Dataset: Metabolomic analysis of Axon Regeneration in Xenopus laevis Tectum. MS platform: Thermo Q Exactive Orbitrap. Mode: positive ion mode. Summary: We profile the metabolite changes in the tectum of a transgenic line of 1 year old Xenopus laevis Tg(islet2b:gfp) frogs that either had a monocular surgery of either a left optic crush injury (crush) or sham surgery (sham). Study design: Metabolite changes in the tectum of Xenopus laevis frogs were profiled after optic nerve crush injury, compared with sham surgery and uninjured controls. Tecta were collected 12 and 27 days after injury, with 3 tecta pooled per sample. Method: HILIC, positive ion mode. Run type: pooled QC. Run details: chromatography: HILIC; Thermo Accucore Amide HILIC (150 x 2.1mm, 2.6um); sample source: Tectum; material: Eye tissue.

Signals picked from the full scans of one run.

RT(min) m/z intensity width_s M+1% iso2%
4.89 210.1692 1.5e5 50 - -
4.89 76.0761 7.5e4 30 - -
4.89 251.2038 6.4e4 14 - -
4.89 153.0847 5.5e4 24 - -
4.89 199.9983 5.1e4 13 - -
4.89 150.0658 4.5e4 27 - -
4.90 120.1018 3.1e5 20 - -
4.90 148.1327 2.8e5 7 - -
4.90 196.2054 2.6e5 68 22 -
4.90 318.2910 1.2e5 14 - -
4.90 261.1298 1.1e5 8 - -
4.90 103.5145 1.1e5 14 - -
4.90 336.2730 9.8e4 14 - -
4.90 270.2013 8.9e4 8 - -
4.90 665.4156 8.3e4 6 - -
4.90 432.2786 8.1e4 11 - -
4.90 123.0915 7.1e4 13 - -
4.90 753.9707 6.1e4 6 - -
4.90 228.2678 5.8e4 12 - -
4.90 87.7155 4.5e4 18 - -
4.90 216.1951 4.3e4 10 - -
4.90 154.1334 4.0e4 21 - -
4.93 104.7049 1.1e5 9 - -
4.93 164.1276 6.9e4 8 - -
4.93 258.1691 6.9e4 10 - -
4.93 169.0966 4.9e4 10 - -
4.94 103.0948 1.1e5 14 - -
4.94 83.0683 7.0e4 8 - -
4.94 84.0670 6.2e4 7 - -
4.94 110.0964 4.7e4 15 - -
4.94 140.1429 3.7e4 31 - -
4.94 83.0463 3.5e4 16 - -
4.94 324.1499 3.3e4 17 - -
4.95 141.1382 3.7e5 4 - -
4.95 71.0245 3.6e5 5 - -
4.95 101.0711 3.3e5 66 - -
4.95 83.0528 1.4e5 4 - -
4.95 77.0714 1.3e5 5 - -
4.95 83.0676 1.3e5 4 - -
4.95 83.0559 1.3e5 6 - -
4.95 115.1229 1.2e5 7 - -
4.95 82.0655 1.1e5 25 - -
4.95 150.1273 5.3e4 39 - -
4.95 118.0651 4.4e4 10 - -
4.95 213.1519 4.4e4 30 - -
4.95 160.1327 3.6e4 21 - -
4.95 86.0604 3.3e4 14 - -
4.95 97.0636 3.2e4 8 - -
4.95 74.0799 3.1e4 13 - -
4.97 173.1280 1.7e5 5 - -
4.97 140.1066 6.5e4 17 - -
4.97 145.9850 6.1e4 18 - -
4.97 136.0753 5.4e4 35 - -
4.97 316.2107 3.2e4 11 - -
4.97 789.4304 3.1e4 17 - -
4.97 192.1376 2.7e4 17 - -
4.99 104.0803 2.1e5 5 - -
4.99 168.0762 5.6e4 36 - -
4.99 544.3377 4.6e4 6 - -
4.99 304.2471 4.1e4 11 - -
4.99 252.1433 4.0e4 10 - -
4.99 320.2881 2.5e4 11 - -
5.00 104.0776 9.1e4 5 - -
5.00 270.3144 5.4e4 20 - -
5.00 350.3251 4.5e4 20 - -
5.00 142.1222 3.8e4 10 - -
5.00 495.3255 3.4e4 11 - -
5.00 266.1952 2.8e4 14 - -
5.00 140.0014 2.5e4 7 - -
5.00 174.1484 2.5e4 11 - -
5.00 183.1931 2.4e4 15 - -
5.02 104.0789 3.8e5 8 - -
5.02 104.1015 2.4e5 5 - -
5.02 103.5142 4.5e4 10 - -
5.02 162.1119 3.0e4 13 - -
5.04 69.0453 2.0e5 8 - -
5.04 205.9929 5.6e4 8 - -
5.04 144.1014 5.3e4 14 - -
5.04 119.1444 3.3e4 8 - -
5.04 109.0759 3.3e4 9 - -
5.04 122.0711 2.7e4 8 - -
5.05 104.1353 4.0e5 11 - -
5.05 104.1207 1.7e5 5 - -
5.05 104.1261 1.6e5 4 - -
5.05 140.1258 7.9e4 9 - -
5.05 139.1186 5.9e4 11 - -
5.05 173.0779 4.3e4 13 - -
5.05 107.0704 3.7e4 10 - -
5.05 323.2295 3.5e4 10 - -
5.05 90.0552 3.2e4 10 - -
5.05 104.7052 3.1e4 7 - -
5.07 141.1382 3.3e5 4 - -
5.07 84.0578 3.3e5 8 - -
5.07 100.0871 3.0e5 4 - -
5.07 101.0711 2.4e5 8 - -
5.07 278.0661 1.8e5 8 56 -
5.07 103.0868 9.6e4 8 - -
5.07 147.9832 4.1e4 8 - -
5.07 98.0714 3.8e4 26 - -
5.08 80.9482 6.1e4 8 - -
5.08 207.9886 3.7e4 8 - -
5.08 176.1275 2.9e4 11 - -
5.10 112.0949 2.8e4 7 - -
5.11 176.1639 3.6e5 5 - -
5.11 81.9882 3.3e5 4 - -
5.11 273.1661 2.8e5 4 12 -
5.11 166.1068 2.2e5 7 - -
5.11 265.1107 2.0e5 5 - -
5.11 121.9742 1.4e5 7 - -
5.11 217.1039 1.4e5 17 - -
5.11 96.9219 1.4e5 5 - -
5.11 106.9506 1.3e5 5 - -
5.11 215.1246 1.2e5 11 - -
5.11 253.2112 1.2e5 5 - -
5.11 333.3330 1.1e5 4 - -
5.11 203.9948 1.0e5 17 - -
5.11 205.1904 1.0e5 3 - -
5.11 203.2223 9.9e4 5 - -
5.11 112.8956 9.8e4 4 - -
5.11 233.0777 8.7e4 5 - -
5.11 289.1400 7.8e4 4 - -
5.11 101.1075 5.3e4 5 - -
5.11 299.3127 4.9e4 7 - -
5.11 365.1558 4.6e4 4 - -
5.11 321.1298 4.5e4 3 - -
5.11 182.1282 4.4e4 10 - -
5.11 156.1127 4.3e4 11 - -
5.11 409.1816 4.2e4 3 - -
5.11 597.3373 3.4e4 4 - -
5.11 143.1175 3.0e4 17 - -
5.11 331.2076 2.7e4 9 - -
5.13 90.9768 1.4e5 7 - -
5.13 182.0853 9.9e4 7 - -
5.13 198.0592 7.2e4 7 - -
5.13 231.0984 3.4e4 5 - -
5.13 208.1536 3.1e4 8 - -
5.13 252.1877 2.7e4 6 - -
5.16 167.1537 1.1e5 7 - -
5.17 100.0871 2.3e5 3 - -
5.17 101.0711 1.2e5 5 - -
5.17 104.0707 5.1e4 6 - -
5.17 123.0142 2.8e4 5 - -
5.21 104.0794 2.2e5 5 - -
5.21 104.1354 2.1e5 5 8 -
5.21 104.1034 2.0e5 14 - -
5.22 332.3298 2.7e5 5 - -
5.22 104.1130 2.2e5 4 - -
5.22 104.0778 1.7e5 3 - -
5.22 126.1275 1.3e5 5 - -
5.22 121.9742 1.1e5 5 - -
5.22 133.1049 9.1e4 5 - -
5.22 233.0777 7.9e4 5 - -
5.22 199.0005 7.3e4 9 - -
5.22 271.1294 6.1e4 11 - -
5.22 147.9766 5.1e4 2 - -
5.22 157.0967 4.6e4 4 - -
5.22 321.1297 4.1e4 7 - -
5.22 526.2909 3.9e4 6 - -
5.22 109.0759 2.9e4 6 - -
5.22 248.8696 2.5e4 8 - -
5.22 404.3832 2.4e4 6 - -
5.22 164.9087 2.4e4 11 - -
5.22 544.3364 2.4e4 10 - -
5.22 337.1449 2.4e4 14 - -
5.22 128.1430 2.4e4 6 - -
5.23 104.1176 3.0e5 3 - -
5.23 207.2060 2.4e5 5 - -
5.23 104.1353 2.0e5 3 9 -
5.23 256.2988 1.6e5 5 - -
5.23 82.0485 1.5e5 6 - -
5.23 277.1037 5.6e4 7 - -
5.24 104.0788 3.7e5 4 - -
5.24 104.1098 3.5e5 4 - -
5.24 111.0916 3.3e5 5 - -
5.24 182.0853 2.7e5 4 - -
5.24 104.1112 2.0e5 5 - -
5.24 174.9374 1.8e5 5 - -
5.24 122.9243 1.7e5 5 - -
5.24 265.1107 1.7e5 5 11 -
5.24 96.9220 1.5e5 5 - -
5.24 150.0578 1.3e5 9 - -
5.24 80.9482 1.2e5 4 - -
5.24 198.0591 1.2e5 5 - -
5.24 134.1172 1.0e5 5 - -
5.24 188.9530 1.0e5 7 - -
5.24 120.9660 9.2e4 5 - -
5.24 182.0806 8.2e4 7 - -
5.24 134.0808 7.7e4 6 - -
5.24 190.9112 7.2e4 12 - -
5.24 232.8957 6.8e4 8 - -
5.24 200.0223 6.2e4 4 - -
5.24 258.8984 6.2e4 13 - -
5.24 176.0651 5.1e4 10 - -
5.24 139.0860 4.0e4 4 - -
5.24 204.9270 3.9e4 9 - -
5.24 345.2056 3.7e4 7 - -
5.24 98.9191 3.6e4 5 - -
5.24 189.0517 3.5e4 7 - -
5.24 210.0493 3.3e4 4 - -
5.24 219.1233 3.2e4 12 - -
